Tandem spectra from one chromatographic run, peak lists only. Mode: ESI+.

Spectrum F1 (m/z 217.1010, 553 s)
- 217.104 | 100
- 80.947 | 17
- 90.979 | 10
- 215.148 | 5
- 199.113 | 4
- 178.128 | 4
- 90.957 | 4
- 148.092 | 3

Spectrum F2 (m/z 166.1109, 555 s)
- 124.086 | 100
- 125.080 | 13
- 148.085 | 9
- 84.044 | 8

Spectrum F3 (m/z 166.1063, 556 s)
- 124.087 | 100
- 125.077 | 8
- 148.083 | 6
- 149.088 | 5
- 107.052 | 4
- 149.074 | 3

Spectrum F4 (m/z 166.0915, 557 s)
- 124.087 | 100
- 125.082 | 10
- 107.059 | 8
- 84.044 | 3

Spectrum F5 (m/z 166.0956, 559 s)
- 166.098 | 100
- 124.087 | 46
- 84.043 | 5
- 125.074 | 5
- 148.085 | 3
- 125.086 | 3
- 149.084 | 2
- 150.069 | 2
- 83.059 | 2
- 85.051 | 1

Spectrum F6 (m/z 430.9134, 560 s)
- 226.951 | 100
- 429.315 | 28
- 429.287 | 20
- 428.304 | 17
- 90.977 | 13
- 158.961 | 12
- 429.364 | 10
- 184.886 | 9
- 108.986 | 8
- 295.016 | 8
- 362.935 | 8
- 245.051 | 7
- 201.157 | 7
- 429.091 | 7

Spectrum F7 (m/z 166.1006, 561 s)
- 166.098 | 100
- 124.086 | 77
- 125.083 | 18
- 83.057 | 4
- 149.089 | 3
- 84.044 | 3
- 107.061 | 3
- 148.088 | 3

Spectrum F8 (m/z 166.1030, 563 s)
- 124.087 | 100
- 125.088 | 8
- 148.088 | 7
- 149.085 | 7
- 107.061 | 6
- 84.042 | 5
- 83.051 | 4
- 124.059 | 4
- 151.010 | 3
- 126.071 | 3

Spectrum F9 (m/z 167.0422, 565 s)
- 124.087 | 100
- 125.084 | 13
- 124.046 | 3
- 125.111 | 3

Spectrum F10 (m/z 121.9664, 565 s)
- 121.964 | 100
- 83.060 | 13

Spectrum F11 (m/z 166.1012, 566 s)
- 124.086 | 100
- 125.085 | 15
- 84.044 | 9
- 148.083 | 7
- 107.059 | 5
- 123.080 | 5
- 149.081 | 3
- 151.009 | 3
- 83.059 | 3

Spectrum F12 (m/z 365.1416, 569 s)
- 226.949 | 100
- 158.961 | 71
- 90.977 | 70
- 184.888 | 35
- 100.111 | 21
- 87.974 | 20
- 363.210 | 20
- 305.170 | 18
- 203.107 | 16
- 124.090 | 16
- 305.102 | 16
- 227.120 | 15
- 177.089 | 14
- 318.210 | 14

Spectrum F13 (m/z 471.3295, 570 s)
- 471.330 | 100
- 259.004 | 19
- 469.389 | 19
- 469.319 | 18
- 191.013 | 16
- 147.018 | 11
- 255.058 | 10
- 295.907 | 10
- 337.103 | 9
- 253.116 | 8
- 334.976 | 8
- 348.208 | 8
- 333.284 | 7
- 182.965 | 7

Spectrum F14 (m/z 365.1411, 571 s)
- 226.950 | 100
- 363.159 | 39
- 193.082 | 38
- 90.973 | 36
- 158.948 | 33
- 225.089 | 24
- 294.844 | 23
- 179.067 | 22
- 207.096 | 22
- 319.251 | 20
- 133.081 | 19
- 319.272 | 18
- 359.710 | 18
- 363.238 | 18

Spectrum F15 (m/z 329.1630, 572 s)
- 90.976 | 100
- 124.086 | 42
- 158.963 | 39
- 327.146 | 35
- 149.055 | 30
- 90.962 | 29
- 313.150 | 24
- 175.973 | 22
- 91.982 | 20
- 281.905 | 20
- 160.973 | 20
- 195.064 | 20
- 197.080 | 20
- 181.082 | 19

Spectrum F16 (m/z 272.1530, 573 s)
- 272.149 | 100
- 230.140 | 68
- 270.280 | 31
- 231.124 | 18
- 135.002 | 17
- 148.084 | 16
- 230.105 | 10
- 255.272 | 8
- 149.068 | 8
- 150.116 | 6
- 214.113 | 6
- 90.976 | 6
- 185.943 | 6
- 255.120 | 6

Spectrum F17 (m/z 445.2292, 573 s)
- 443.328 | 100
- 226.953 | 31
- 331.950 | 29
- 442.222 | 27
- 195.971 | 23
- 389.172 | 21
- 235.964 | 19
- 281.142 | 18
- 399.229 | 18
- 330.860 | 17
- 265.725 | 16
- 263.956 | 16
- 443.263 | 15
- 158.968 | 15

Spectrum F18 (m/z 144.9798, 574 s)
- 121.966 | 100
- 144.982 | 20
- 131.963 | 13
- 123.966 | 6

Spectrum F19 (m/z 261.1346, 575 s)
- 90.976 | 100
- 126.026 | 52
- 201.099 | 37
- 199.084 | 32
- 259.157 | 26
- 148.012 | 25
- 202.058 | 24
- 127.077 | 23
- 222.087 | 20
- 244.155 | 20

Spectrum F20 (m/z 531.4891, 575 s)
- 531.487 | 100
- 226.951 | 60
- 90.976 | 16
- 195.974 | 10
- 529.371 | 7
- 263.958 | 7
- 158.964 | 5
- 295.892 | 4
- 101.072 | 4
- 386.961 | 4
- 437.942 | 4
- 281.075 | 4
- 436.925 | 4
- 158.938 | 4

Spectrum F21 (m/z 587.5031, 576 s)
- 587.510 | 100
- 565.386 | 13
- 585.399 | 13
- 235.962 | 13
- 226.954 | 11
- 296.165 | 11
- 494.889 | 11
- 527.926 | 11
- 496.880 | 10
- 214.978 | 10
- 299.101 | 9
- 501.390 | 9
- 308.227 | 9
- 331.268 | 8

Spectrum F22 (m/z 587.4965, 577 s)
- 587.499 | 100
- 195.972 | 25
- 226.951 | 14
- 300.946 | 12
- 584.385 | 12
- 584.064 | 9
- 157.102 | 9
- 325.947 | 8
- 517.479 | 8
- 263.969 | 8
- 216.921 | 7
- 352.793 | 7
- 450.994 | 7
- 169.030 | 7

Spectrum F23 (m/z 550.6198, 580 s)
- 550.626 | 100
- 298.348 | 20
- 203.132 | 11
- 243.943 | 9
- 359.003 | 8
- 197.086 | 8
- 261.152 | 8
- 535.245 | 8
- 271.999 | 7
- 77.983 | 7
- 109.996 | 7
- 274.946 | 7
- 305.208 | 7
- 386.948 | 7

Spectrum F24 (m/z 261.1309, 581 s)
- 261.128 | 100
- 90.978 | 28
- 220.174 | 13
- 191.875 | 8
- 191.902 | 7
- 173.986 | 6
- 242.142 | 6
- 159.080 | 5
- 119.051 | 5
- 80.947 | 4
- 203.126 | 4
- 229.114 | 4

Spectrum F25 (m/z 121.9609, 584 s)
- 86.046 | 100

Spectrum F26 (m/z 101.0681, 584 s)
- 101.071 | 100
- 83.085 | 8

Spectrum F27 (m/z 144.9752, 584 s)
- 121.965 | 100
- 131.961 | 11
- 123.965 | 6

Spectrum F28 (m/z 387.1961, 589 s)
- 387.196 | 100
- 385.255 | 20
- 169.036 | 14
- 385.180 | 12
- 254.056 | 10
- 341.196 | 10
- 138.063 | 9
- 190.020 | 7
- 283.152 | 6
- 90.976 | 6
- 278.052 | 5
- 148.016 | 4
- 216.925 | 4
- 233.026 | 4

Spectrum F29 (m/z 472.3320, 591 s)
- 472.335 | 100
- 191.025 | 42
- 259.007 | 26
- 269.078 | 18
- 403.050 | 18
- 135.002 | 17
- 90.976 | 15
- 106.966 | 15
- 265.116 | 15
- 80.946 | 14
- 199.046 | 14
- 319.979 | 14
- 336.993 | 14
- 428.992 | 14

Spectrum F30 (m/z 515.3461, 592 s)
- 158.959 | 100
- 263.962 | 81
- 399.932 | 72
- 343.029 | 59
- 240.122 | 46
- 195.999 | 45
- 429.308 | 43
- 512.505 | 41
- 145.061 | 39
- 121.060 | 38
- 512.374 | 38
- 318.882 | 35
- 120.006 | 34
- 165.049 | 34

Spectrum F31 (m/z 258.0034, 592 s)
- 90.977 | 100
- 190.017 | 26
- 87.978 | 25
- 104.009 | 21
- 147.014 | 13
- 155.957 | 12
- 134.088 | 11
- 213.011 | 8
- 166.034 | 7
- 214.099 | 6
- 191.028 | 6
- 191.081 | 6
- 192.983 | 6
- 256.244 | 5

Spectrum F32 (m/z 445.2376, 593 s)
- 445.238 | 100
- 443.335 | 82
- 331.942 | 20
- 226.948 | 14
- 183.067 | 13
- 399.231 | 11
- 195.966 | 10
- 263.957 | 8
- 443.219 | 8
- 443.263 | 8
- 399.924 | 7
- 211.019 | 7
- 297.148 | 7
- 124.055 | 7

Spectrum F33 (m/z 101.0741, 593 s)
- 83.086 | 100
- 84.085 | 47

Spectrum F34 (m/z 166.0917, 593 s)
- 124.087 | 100
- 125.073 | 15
- 150.074 | 7
- 83.060 | 5
- 148.088 | 5
- 107.056 | 5
- 123.091 | 4
- 149.061 | 4
- 126.071 | 3
- 151.047 | 3

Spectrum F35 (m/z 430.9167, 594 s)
- 226.951 | 100
- 429.274 | 49
- 158.964 | 22
- 294.952 | 12
- 90.975 | 10
- 233.032 | 10
- 235.960 | 10
- 148.107 | 8
- 296.111 | 7
- 428.294 | 7
- 168.035 | 6
- 429.379 | 6
- 375.211 | 6
- 375.030 | 6

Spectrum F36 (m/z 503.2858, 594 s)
- 503.283 | 100
- 501.332 | 19
- 501.267 | 16
- 233.026 | 16
- 457.271 | 15
- 501.384 | 13
- 213.107 | 12
- 500.481 | 12
- 399.223 | 10
- 457.302 | 10
- 315.165 | 10
- 367.065 | 10
- 501.230 | 10
- 458.248 | 9

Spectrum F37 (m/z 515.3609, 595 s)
- 515.356 | 100
- 226.958 | 15
- 470.309 | 10
- 321.916 | 9
- 158.961 | 9
- 513.238 | 9
- 414.935 | 8
- 87.973 | 8
- 513.291 | 8
- 124.088 | 8
- 303.949 | 7
- 315.191 | 7
- 380.995 | 7
- 243.120 | 7

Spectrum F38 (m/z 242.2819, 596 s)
- 242.283 | 100
- 107.965 | 13
- 85.104 | 10
- 195.968 | 7
- 106.950 | 7
- 213.978 | 6
- 184.998 | 5
- 151.087 | 4
- 90.977 | 4
- 182.098 | 4
- 183.102 | 4
- 197.117 | 4
- 172.116 | 3
- 174.015 | 3

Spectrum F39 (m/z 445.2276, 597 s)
- 443.334 | 100
- 399.248 | 39
- 443.283 | 29
- 195.978 | 26
- 443.218 | 23
- 292.246 | 21
- 331.951 | 19
- 190.026 | 18
- 400.240 | 18
- 226.954 | 17
- 146.994 | 16
- 253.930 | 16
- 389.177 | 15
- 347.182 | 14

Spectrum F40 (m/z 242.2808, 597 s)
- 85.098 | 100
- 162.104 | 26
- 175.002 | 25
- 196.973 | 20

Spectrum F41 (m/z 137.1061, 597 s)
- 137.107 | 100
- 79.056 | 9
- 122.088 | 7
- 97.077 | 6
- 119.061 | 5

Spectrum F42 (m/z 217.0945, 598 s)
- 80.949 | 100
- 90.975 | 61
- 156.081 | 43
- 148.989 | 38
- 177.107 | 35
- 135.096 | 32
- 124.091 | 31
- 201.070 | 22
- 82.945 | 21
- 133.072 | 21
- 198.186 | 21
- 160.094 | 19
- 173.990 | 19
- 190.100 | 17

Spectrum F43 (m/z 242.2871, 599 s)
- 173.986 | 100
- 90.971 | 84
- 213.980 | 84
- 141.111 | 81
- 195.964 | 81
- 197.976 | 78
- 161.081 | 76
- 175.010 | 51
- 173.075 | 46
- 196.791 | 43

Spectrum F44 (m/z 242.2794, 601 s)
- 106.951 | 100
- 195.969 | 85
- 107.972 | 54
- 158.959 | 54
- 174.014 | 46
- 152.967 | 44
- 173.986 | 44
- 85.100 | 42
- 175.951 | 42
- 184.989 | 42
- 223.093 | 42
- 201.025 | 40
- 213.978 | 38
- 188.096 | 35

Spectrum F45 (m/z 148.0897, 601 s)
- 123.963 | 100
- 148.088 | 26
- 131.065 | 5
- 121.074 | 4
- 104.043 | 4
- 124.086 | 3
- 133.953 | 3
- 80.048 | 3

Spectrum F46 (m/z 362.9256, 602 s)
- 90.976 | 100
- 226.951 | 83
- 158.964 | 63
- 361.143 | 29
- 80.948 | 12
- 148.006 | 10
- 262.119 | 9
- 361.034 | 9
- 295.896 | 8
- 219.102 | 8
- 108.989 | 8
- 170.034 | 8
- 225.149 | 7
- 307.147 | 6

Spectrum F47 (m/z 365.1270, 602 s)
- 158.966 | 100
- 90.976 | 54
- 226.952 | 37
- 162.994 | 9
- 184.890 | 8
- 305.213 | 7
- 353.019 | 7
- 363.144 | 7
- 320.119 | 7
- 296.146 | 7
- 87.980 | 7
- 147.015 | 7
- 326.090 | 6
- 301.070 | 6

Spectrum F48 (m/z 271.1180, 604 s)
- 230.142 | 100
- 271.119 | 33
- 231.127 | 29
- 148.086 | 24
- 211.123 | 14
- 161.064 | 14
- 134.085 | 12
- 254.250 | 12
- 190.887 | 10
- 204.129 | 10
- 214.114 | 10
- 196.096 | 9
- 190.118 | 8
- 164.938 | 8

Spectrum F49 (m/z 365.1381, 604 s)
- 365.134 | 100
- 90.977 | 65
- 226.951 | 36
- 158.964 | 31
- 363.185 | 23
- 363.152 | 8
- 95.046 | 8
- 230.987 | 8
- 225.074 | 8
- 333.164 | 8
- 154.087 | 7
- 226.217 | 7
- 293.120 | 7
- 232.039 | 6

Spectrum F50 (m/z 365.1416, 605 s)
- 226.952 | 100
- 90.975 | 79
- 158.965 | 63
- 363.219 | 37
- 247.106 | 34
- 363.182 | 30
- 233.092 | 18
- 195.969 | 17
- 147.016 | 16
- 193.084 | 16
- 237.107 | 15
- 249.141 | 15
- 317.181 | 15
- 190.023 | 14

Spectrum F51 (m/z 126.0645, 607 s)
- 126.067 | 100
- 124.084 | 15
- 84.079 | 7

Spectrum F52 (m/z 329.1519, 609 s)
- 90.976 | 100
- 191.022 | 58
- 91.054 | 45
- 261.069 | 39
- 227.130 | 37
- 158.925 | 36
- 181.083 | 35
- 194.041 | 35
- 109.967 | 31
- 87.977 | 28
- 327.125 | 28
- 83.057 | 27
- 163.142 | 27
- 176.088 | 27

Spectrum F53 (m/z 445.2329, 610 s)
- 445.239 | 100
- 443.332 | 52
- 195.967 | 16
- 175.035 | 11
- 399.219 | 8
- 400.243 | 7
- 331.944 | 6
- 133.100 | 5
- 316.000 | 5
- 140.973 | 5
- 443.206 | 5
- 389.176 | 5
- 111.049 | 5
- 165.090 | 5

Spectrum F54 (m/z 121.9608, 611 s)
- 83.061 | 100
- 120.077 | 100

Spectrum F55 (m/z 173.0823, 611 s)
- 130.060 | 100
- 113.073 | 62
- 93.040 | 48
- 146.070 | 44

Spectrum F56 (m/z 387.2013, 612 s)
- 387.202 | 100
- 385.249 | 46
- 341.203 | 19
- 168.039 | 13
- 385.200 | 10
- 169.033 | 10
- 357.156 | 8
- 385.161 | 8
- 148.013 | 7
- 237.120 | 7
- 105.007 | 7
- 162.998 | 7
- 173.988 | 7
- 100.071 | 6

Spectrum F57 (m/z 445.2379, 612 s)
- 445.235 | 100
- 443.334 | 29
- 399.234 | 18
- 331.946 | 16
- 226.955 | 15
- 443.241 | 9
- 195.973 | 8
- 213.978 | 7
- 246.142 | 7
- 158.966 | 7
- 233.022 | 7
- 299.943 | 6
- 167.004 | 6
- 198.993 | 6

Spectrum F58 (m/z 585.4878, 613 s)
- 582.867 | 100
- 585.486 | 95
- 582.364 | 66
- 583.379 | 56
- 263.956 | 28
- 195.971 | 27
- 494.893 | 27
- 213.976 | 24
- 582.454 | 21
- 303.215 | 17
- 580.530 | 16
- 583.317 | 16
- 325.204 | 14
- 394.962 | 14

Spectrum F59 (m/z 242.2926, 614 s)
- 175.123 | 100
- 195.974 | 97
- 106.948 | 87
- 222.038 | 85
- 173.019 | 82
- 214.136 | 79
- 213.984 | 62
- 198.962 | 59
- 85.101 | 54
- 192.006 | 54
- 196.973 | 51
- 144.083 | 46
- 207.099 | 44

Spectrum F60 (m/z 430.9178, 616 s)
- 226.952 | 100
- 429.285 | 38
- 158.964 | 28
- 90.977 | 20
- 429.324 | 15
- 226.919 | 9
- 428.307 | 7
- 361.204 | 7
- 366.132 | 7
- 323.011 | 6
- 362.932 | 6
- 428.395 | 6
- 298.979 | 6
- 195.969 | 6

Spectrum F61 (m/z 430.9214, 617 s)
- 226.951 | 100
- 429.284 | 41
- 428.307 | 24
- 158.964 | 20
- 294.938 | 12
- 90.976 | 10
- 227.957 | 6
- 363.094 | 6
- 120.046 | 6
- 277.988 | 6
- 315.972 | 6
- 363.199 | 5
- 168.023 | 5
- 104.002 | 5

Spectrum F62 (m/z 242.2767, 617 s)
- 107.971 | 100
- 161.095 | 47
- 158.966 | 39
- 186.224 | 39
- 87.978 | 31
- 186.012 | 31
- 175.034 | 29
- 195.972 | 28
- 100.120 | 26
- 173.992 | 24

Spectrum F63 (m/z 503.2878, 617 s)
- 503.282 | 100
- 501.324 | 22
- 457.275 | 12
- 90.977 | 8
- 226.955 | 8
- 181.085 | 7
- 302.987 | 6
- 439.228 | 5
- 458.276 | 4
- 501.211 | 4
- 268.066 | 4
- 275.947 | 4
- 317.027 | 4
- 441.192 | 4

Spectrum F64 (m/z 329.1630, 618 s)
- 90.977 | 100
- 158.963 | 52
- 190.033 | 21
- 255.123 | 21
- 160.094 | 18
- 283.148 | 17
- 149.053 | 14
- 261.014 | 14
- 263.027 | 14
- 137.058 | 13
- 242.142 | 13
- 325.367 | 13
- 235.132 | 12
- 191.038 | 11

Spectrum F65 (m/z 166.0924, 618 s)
- 124.086 | 100
- 125.076 | 8
- 148.092 | 5
- 107.060 | 4

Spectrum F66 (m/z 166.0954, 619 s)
- 166.098 | 100
- 124.086 | 91
- 148.088 | 12
- 125.075 | 10
- 107.060 | 5
- 139.089 | 3

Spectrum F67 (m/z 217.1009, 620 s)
- 217.103 | 100
- 80.949 | 25
- 148.000 | 11
- 176.122 | 8
- 176.077 | 7
- 172.089 | 7
- 157.005 | 7
- 88.073 | 7
- 82.944 | 6
- 159.093 | 5
- 136.084 | 5
- 188.121 | 4

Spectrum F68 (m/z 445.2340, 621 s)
- 443.334 | 100
- 443.228 | 50
- 331.945 | 46
- 158.959 | 40
- 443.296 | 39
- 195.972 | 34
- 399.241 | 27
- 399.951 | 27
- 341.195 | 24
- 213.015 | 23
- 213.982 | 21
- 317.114 | 20
- 227.121 | 17
- 376.986 | 17

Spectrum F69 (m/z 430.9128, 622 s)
- 226.950 | 100
- 158.964 | 47
- 90.976 | 45
- 429.283 | 40
- 428.299 | 23
- 429.242 | 17
- 227.948 | 12
- 429.003 | 12
- 364.978 | 8
- 362.912 | 7
- 136.064 | 6
- 225.018 | 6
- 366.202 | 6
- 402.922 | 6

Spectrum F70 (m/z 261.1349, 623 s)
- 126.028 | 100
- 259.114 | 71
- 174.102 | 62
- 177.143 | 52
- 149.012 | 48
- 158.965 | 48
- 87.975 | 43
- 107.072 | 43
- 110.073 | 43
- 99.080 | 36
- 137.107 | 34
- 259.144 | 34
- 204.113 | 30
- 90.968 | 29

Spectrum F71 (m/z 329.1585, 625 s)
- 329.158 | 100
- 90.974 | 28
- 207.125 | 9
- 193.045 | 8
- 214.159 | 8
- 158.956 | 8
- 213.025 | 7
- 284.163 | 7
- 300.156 | 7
- 80.023 | 7
- 271.162 | 7
- 139.036 | 6
- 310.313 | 6
- 283.146 | 6

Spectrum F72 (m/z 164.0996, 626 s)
- 124.086 | 100
- 148.090 | 10
- 125.070 | 10
- 147.095 | 9
- 84.046 | 8
- 83.062 | 7
- 141.057 | 7
- 121.092 | 6

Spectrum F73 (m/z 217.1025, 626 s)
- 217.103 | 100
- 80.947 | 12
- 90.977 | 4
- 129.009 | 4
- 171.090 | 4
- 90.960 | 3

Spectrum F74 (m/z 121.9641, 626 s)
- 121.966 | 100
- 115.247 | 36
- 91.177 | 34

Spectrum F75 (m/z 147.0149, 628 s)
- 123.964 | 100
- 133.958 | 9
- 122.968 | 7
- 121.966 | 6
- 121.074 | 3
- 82.938 | 3

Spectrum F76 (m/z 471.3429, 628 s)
- 170.030 | 100
- 173.987 | 92
- 132.962 | 75
- 469.203 | 63
- 238.962 | 59
- 107.968 | 54
- 469.243 | 54
- 133.081 | 47
- 362.977 | 47
- 337.094 | 44
- 337.115 | 44
- 181.038 | 39
- 209.083 | 39
- 306.004 | 39

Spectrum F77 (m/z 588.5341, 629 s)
- 494.891 | 100
- 585.533 | 41
- 235.966 | 39
- 303.954 | 37
- 234.031 | 32
- 585.302 | 29
- 183.065 | 27
- 382.186 | 27
- 499.966 | 27
- 280.093 | 26
- 386.962 | 26
- 523.286 | 26
- 565.468 | 26
- 499.916 | 25

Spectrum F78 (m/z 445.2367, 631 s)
- 445.237 | 100
- 443.335 | 33
- 233.027 | 15
- 90.978 | 13
- 195.972 | 12
- 226.954 | 12
- 331.951 | 12
- 443.291 | 12
- 399.232 | 12
- 152.964 | 11
- 443.246 | 11
- 263.965 | 10
- 158.963 | 9
- 234.024 | 8

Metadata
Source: Homo sapiens
Mass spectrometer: impact
Study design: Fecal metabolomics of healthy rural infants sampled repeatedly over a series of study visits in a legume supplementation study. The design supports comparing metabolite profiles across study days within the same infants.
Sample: material: feces; method: C18 reverse phase, ESI positive, Maxis Impact HD; extract: ethanol-water (9:1); clinical group: healthy; time: day 6
Title: Malawi Legume Study
Accession: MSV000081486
